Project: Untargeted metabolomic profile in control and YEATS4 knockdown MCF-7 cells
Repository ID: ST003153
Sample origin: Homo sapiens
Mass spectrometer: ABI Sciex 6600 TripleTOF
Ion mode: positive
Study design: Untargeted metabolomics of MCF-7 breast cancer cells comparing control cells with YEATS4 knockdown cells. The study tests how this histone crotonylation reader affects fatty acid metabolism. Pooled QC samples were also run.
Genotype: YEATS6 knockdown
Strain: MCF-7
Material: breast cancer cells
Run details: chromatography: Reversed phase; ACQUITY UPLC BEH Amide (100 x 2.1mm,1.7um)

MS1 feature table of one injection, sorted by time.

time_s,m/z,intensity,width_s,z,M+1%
43,647.527,4.2e3,3,-,-
43,191.089,4.0e3,4,-,-
43,391.300,3.5e3,8,-,-
43,186.118,3.1e3,2,-,-
43,329.263,2.9e3,6,-,-
43,663.480,2.8e3,12,-,-
43,247.103,2.3e3,5,-,-
43,689.549,2.0e3,3,-,-
44,597.513,1.4e4,3,1,35
44,205.093,1.1e4,67,-,-
44,651.559,1.1e4,3,-,-
44,621.511,1.0e4,3,-,-
44,180.108,1.0e4,4,-,-
44,310.213,6.3e3,4,-,-
44,174.085,5.8e3,4,-,-
44,88.078,2.8e3,7,-,-
44,595.493,2.3e3,4,-,-
45,314.141,1.5e4,3,-,-
45,601.544,1.5e4,3,1,39
45,764.577,1.1e4,3,-,-
45,771.548,8.3e3,3,-,-
45,605.571,7.9e3,2,-,-
45,769.533,5.8e3,3,-,-
45,561.509,4.7e3,2,-,-
45,100.078,3.8e3,60,-,-
45,166.091,2.0e3,5,-,-
45,187.069,1.8e3,5,-,-
45,280.173,1.8e3,6,-,-
45,108.058,1.4e4,5,-,-
45,81.047,5.8e3,3,-,-
45,146.064,5.7e3,8,-,-
45,295.240,3.2e3,5,-,-
45,416.371,3.1e3,2,-,-
45,407.270,3.1e3,5,-,-
45,237.203,2.0e3,6,-,-
46,175.093,1.5e4,3,1,12
46,208.177,1.0e4,3,-,-
46,132.048,6.2e3,4,-,-
46,158.065,5.7e3,3,-,-
46,84.046,4.2e3,7,-,-
